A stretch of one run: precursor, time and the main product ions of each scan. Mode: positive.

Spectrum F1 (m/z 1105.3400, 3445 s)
strong (>30%): 355.032 356.013 357.163 358.128 430.126 431.150 432.187 504.013 506.136 1042.185
medium (5-30%): 267.085 268.999 281.116 282.295 283.069 285.038 341.041 343.876 359.240 371.024 372.251 373.366 429.149 433.170 434.387 445.120 446.149 447.201 505.219 507.169 578.095 580.078 802.100 820.142 1025.411 1075.115

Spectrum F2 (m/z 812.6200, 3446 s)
strong (>30%): 184.016
medium (5-30%): 184.936 627.577

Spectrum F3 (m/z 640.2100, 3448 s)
strong (>30%): 283.313 307.339 311.237 312.341 356.243 357.211 431.130 521.278 621.806 622.783 623.413
medium (5-30%): 151.046 193.186 223.050 253.150 255.295 300.945 325.279 337.245 345.414 355.366 384.671 411.335 423.397 430.213 472.286 515.467 526.338 533.204 558.860 561.403 582.586 595.367 597.307 610.358 611.788

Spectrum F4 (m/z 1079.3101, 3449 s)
strong (>30%): 1044.081

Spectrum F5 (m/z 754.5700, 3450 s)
strong (>30%): 392.337 393.325 394.331 613.587 736.641
medium (5-30%): 361.305 362.306 363.287 364.287 365.294 391.378
weak (<5%): 366.274 390.323 614.360 695.535

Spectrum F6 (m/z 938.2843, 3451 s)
strong (>30%): 355.169 429.197 430.217 889.817 890.478 904.375
medium (5-30%): 267.125 283.030 341.152 342.153 356.172 369.170 371.115 376.988 446.188 503.236 519.152 520.176 573.965 651.144 732.394 837.790 852.703 921.061 922.534
weak (<5%): 221.173 357.382 371.908 405.434 679.595 683.266 721.468 822.813 849.814 865.176

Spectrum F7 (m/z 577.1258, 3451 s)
strong (>30%): 221.010 264.285 280.995 355.086 415.031 489.061 558.596 559.595
medium (5-30%): 239.209 247.290 265.296 282.206 295.140 312.387 560.466
weak (<5%): 341.115 400.825 503.399 521.378 532.380 546.640

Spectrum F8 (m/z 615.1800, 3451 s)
strong (>30%): 149.045 151.041 221.084 222.084 223.081 224.081 285.010 286.010 287.007 288.007 289.004 301.058 302.060 357.068 358.068 359.065 360.064
medium (5-30%): 150.043 240.094 241.092 242.092 268.996 269.997 283.049 284.049 290.003 300.062 303.057 347.973 356.070 403.982 404.980 405.978 421.993 422.993 423.987

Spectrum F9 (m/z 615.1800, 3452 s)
strong (>30%): 357.064 358.046 359.025 360.056
medium (5-30%): 355.040 356.057 374.113 582.136 598.091
weak (<5%): 223.170 283.086 284.024 375.128

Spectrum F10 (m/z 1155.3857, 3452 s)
strong (>30%): 281.075 429.083 435.491 446.696 520.242 552.898 564.193 709.142 751.529 753.672 807.814 991.456 1067.637 1098.219 1127.365 1138.842
medium (5-30%): 823.602

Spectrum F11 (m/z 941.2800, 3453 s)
strong (>30%): 355.123 356.156 430.161 431.153 892.322 906.300
medium (5-30%): 254.071 283.042 342.015 342.929 357.244 358.032 371.067 372.092 374.251 429.136 432.297 446.220 447.205 503.139 505.523 519.247 747.855 881.843 889.633 891.248 922.944 924.256
weak (<5%): 287.082 448.291 504.353 578.606 654.213 721.629 742.515 909.231

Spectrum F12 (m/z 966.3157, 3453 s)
strong (>30%): 355.038 429.096 889.164
medium (5-30%): 267.056 281.047 341.041 371.164 445.147 503.215 519.059 873.187 903.303
weak (<5%): 325.025 414.987 428.000 607.321 667.337 809.036

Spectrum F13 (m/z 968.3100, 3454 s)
strong (>30%): 355.060 356.154 429.127 430.199 431.080 891.358 905.190
medium (5-30%): 251.267 264.957 268.077 281.105 311.305 341.032 341.996 342.877 357.047 358.074 371.149 372.168 431.685 445.223 447.223 489.081 503.191 504.071 505.230 521.252 578.999 635.354 639.723 701.023 875.400 890.436 905.793 931.980 950.738

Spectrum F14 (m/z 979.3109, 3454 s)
strong (>30%): 534.921 550.256 594.938 640.188 642.096 960.947 961.759
medium (5-30%): 281.001 325.342 341.067 403.159 635.512 712.140 714.270 816.283 856.786 938.029 945.746

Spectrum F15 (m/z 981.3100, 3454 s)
strong (>30%): 281.057 311.308 342.265 430.158 504.321 645.358 786.204 921.269
medium (5-30%): 242.037 324.921 340.266 341.124 370.350 387.365 428.941 503.195 574.572 617.632 682.827 683.706 714.102 716.283 774.064 894.072 902.807 922.647 963.149 965.257
weak (<5%): 282.715

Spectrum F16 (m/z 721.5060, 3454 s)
strong (>30%): 184.073 185.077 186.078
weak (<5%): 96.972 166.998 196.249 406.470 494.688 612.273

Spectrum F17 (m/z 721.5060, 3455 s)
strong (>30%): 184.096 185.078 186.045 663.537 705.634
medium (5-30%): 364.298 481.440 483.563 579.699 598.583 624.675 677.632 687.524 704.624
weak (<5%): 186.958 484.500 490.429 504.476 539.738 567.620 591.719 659.323 665.770 679.634

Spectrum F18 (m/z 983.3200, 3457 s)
strong (>30%): 281.029 311.322 342.030 361.426 371.227 431.091 503.284 504.250 505.115 563.924 613.041 703.646 732.045 787.540 924.676 948.045 951.904
medium (5-30%): 226.065 237.206 283.041 341.160 343.043 355.918 415.152 430.266 642.281 675.194 700.447 715.862 755.618 805.131 842.137 920.917 946.797 950.309 953.626

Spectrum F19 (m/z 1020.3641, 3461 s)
strong (>30%): 837.715 961.914 976.908 984.843 1002.052 1002.909
medium (5-30%): 363.100 448.872 575.699 595.045 604.693 611.624 643.580 655.531 677.417 730.761 733.566 747.417 759.129 760.793 780.631 802.762 815.282 845.910 876.973 878.810 909.735 913.010 922.661 925.684 957.769 963.658 977.548 987.838 988.847 1003.663

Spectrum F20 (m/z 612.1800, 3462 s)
strong (>30%): 221.084 355.070 356.070 357.068
medium (5-30%): 149.045 167.056 222.085 223.081 239.095 241.092 281.052 282.052 283.048 285.010 286.010 287.006 299.062 300.062 301.059 402.983 417.036 420.993
weak (<5%): 151.041 225.043 240.095 266.999 344.976 346.973 400.983 401.986 415.036 416.035 491.056

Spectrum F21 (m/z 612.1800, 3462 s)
strong (>30%): 355.070 356.062 357.052
medium (5-30%): 373.115 579.098 595.063
weak (<5%): 221.057 281.089 283.047 371.166

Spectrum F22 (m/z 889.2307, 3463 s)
strong (>30%): 184.053 429.066 505.080 705.752 725.251 808.633 830.612 871.857 872.811
medium (5-30%): 185.039 221.077 262.062 281.025 342.035 355.108 430.268 489.069 503.122 529.565 552.343 563.235 637.308 651.551 653.243 668.949 683.335 685.638 700.660 736.813 784.998 814.668 829.686 832.322 834.942 836.716 855.629

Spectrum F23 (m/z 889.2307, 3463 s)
strong (>30%): 183.978
medium (5-30%): 184.870 262.035 635.589 652.155 703.686 704.657 739.573 784.808 802.251 828.585 829.664 870.825 871.887
weak (<5%): 355.106 429.106 503.045 532.574 564.192 592.936 603.195 617.669 705.811 799.691 812.453 813.701 825.662 826.902 830.686

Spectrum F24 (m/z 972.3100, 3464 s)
strong (>30%): 355.265 431.140 433.154 894.556 895.333 909.296 954.897
medium (5-30%): 283.054 300.073 356.021 357.121 358.175 359.164 360.275 361.189 369.246 373.043 374.389 432.196 447.294 448.471 449.147 451.151 525.237 630.709 655.175 656.380 732.590 796.611 798.627 858.316 868.782 893.433 924.308 938.013 953.859

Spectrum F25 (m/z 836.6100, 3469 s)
strong (>30%): 184.034 651.594 776.616
medium (5-30%): 355.047 652.624 777.609 778.699
weak (<5%): 357.041 371.086 373.162 429.153 431.116 445.159 446.230 447.134 775.693

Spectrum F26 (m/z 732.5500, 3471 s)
strong (>30%): 183.963
medium (5-30%): 591.591 634.595
weak (<5%): 633.568

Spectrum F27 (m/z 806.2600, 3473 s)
strong (>30%): 237.079
medium (5-30%): 184.073 238.080 239.076 311.098
weak (<5%): 163.060

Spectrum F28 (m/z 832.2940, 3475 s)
strong (>30%): 146.982 184.073 649.515
medium (5-30%): 237.079 299.063 341.018 355.070 443.243 447.337 627.533 773.506
weak (<5%): 185.078 253.905 383.968 415.827 415.880 425.108 442.850 496.459 540.223 619.646 648.552 650.867 692.458 738.471 763.730

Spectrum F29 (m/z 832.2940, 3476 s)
strong (>30%): 773.538
medium (5-30%): 184.043 355.115 647.602 649.542 755.247 772.684
weak (<5%): 813.734 814.739

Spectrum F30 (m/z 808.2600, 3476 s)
strong (>30%): 146.982 184.073 237.079 238.080 239.076
medium (5-30%): 240.077 241.072 313.096 603.535 625.516 749.505
weak (<5%): 163.060 185.077 311.098 312.099

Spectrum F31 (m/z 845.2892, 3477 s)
strong (>30%): 705.666 787.592
medium (5-30%): 183.965 661.703 663.761 704.716 786.662 802.675 803.541 827.703 828.616
weak (<5%): 783.840 785.672 810.613

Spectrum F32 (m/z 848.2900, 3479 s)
strong (>30%): 184.048 707.617 788.670 789.580
medium (5-30%): 185.049 207.191 237.223 321.961 371.209 429.000 451.370 503.175 510.468 547.329 549.450 564.364 565.936 566.629 570.537 608.427 662.752 664.682 665.651 706.019 706.734 724.522 766.876 771.384 787.657 790.446 799.516 803.767 807.078 831.744
weak (<5%): 767.782 802.147

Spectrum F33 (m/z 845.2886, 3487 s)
strong (>30%): 785.625 786.550
medium (5-30%): 184.103 660.689 703.606 704.747 801.683 802.689 826.750 827.744
weak (<5%): 387.226 506.473 543.818 661.519 782.728

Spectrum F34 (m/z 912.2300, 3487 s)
strong (>30%): 285.009 301.060 355.069 356.071 357.068 361.025
medium (5-30%): 106.915 149.044 223.063 224.064 225.054 227.037 268.995 281.051 282.050 283.048 284.050 286.010 287.007 299.062 300.060 302.057 341.016 342.018 343.014 344.017 358.069 359.034 360.029 362.023 363.028 368.039 431.088 432.094 658.061 734.691

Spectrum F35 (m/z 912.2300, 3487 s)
strong (>30%): 281.134 283.014 341.136 342.075 343.021 355.058 356.064 357.076 371.097 372.175 373.128 374.105 431.098 432.107 445.136 446.168 447.152 448.125 449.130 521.233
medium (5-30%): 266.951 267.962 268.998 282.042 284.106 344.090 358.129 375.160 429.091 430.141 433.098 505.219 506.259 520.116 522.202 523.172

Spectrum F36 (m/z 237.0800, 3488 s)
strong (>30%): 116.968 195.036 237.080
medium (5-30%): 134.979
weak (<5%): 223.064

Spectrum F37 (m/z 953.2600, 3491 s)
strong (>30%): 356.126 429.097 431.220 461.215 474.084 490.115 585.491 639.866 665.524 669.118 713.205 846.145 871.727 893.387 916.574 918.260 925.751 935.816 937.563
medium (5-30%): 272.241 282.070 303.165 342.083 347.128 355.094 357.122 377.321 387.293 445.454 564.218 589.193 751.048 771.029 788.694 891.304 934.942

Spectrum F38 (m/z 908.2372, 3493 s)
strong (>30%): 285.009 355.070 359.028
medium (5-30%): 149.045 223.064 225.043 267.000 281.051 299.062 341.018 429.088
weak (<5%): 184.072 371.102

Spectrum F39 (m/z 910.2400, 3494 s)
strong (>30%): 285.009 341.018 355.070 356.071 357.067 359.028
medium (5-30%): 112.951 149.045 156.867 167.188 223.064 225.044 226.048 281.051 283.051 286.009 287.009 299.062 301.063 328.192 333.941 342.018 343.018 360.028 361.028 431.093 453.358 487.194 562.616 575.395 594.484

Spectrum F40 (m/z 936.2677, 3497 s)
strong (>30%): 341.071 355.053 371.062 429.179 445.192 519.183
medium (5-30%): 223.083 250.900 281.058 281.891 298.825 359.132 361.298 503.296 521.145 528.773 576.590 623.271 683.264 687.743 753.758 766.659 794.835 818.768 859.512 876.469 877.553 878.603 892.626 904.550 918.403 920.161
weak (<5%): 300.161 414.879 491.246 541.399

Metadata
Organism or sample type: Mus musculus
Acquired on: LTQ Orbitrap Velos
Sample: method: lipidomics LC-MS/MS positive mode, LTQ Orbitrap Velos; time: 4 days; material: lung; treatment: mock infection (PBS)
Dataset: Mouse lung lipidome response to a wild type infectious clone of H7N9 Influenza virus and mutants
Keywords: omics, lipidomics, H7N9
MassIVE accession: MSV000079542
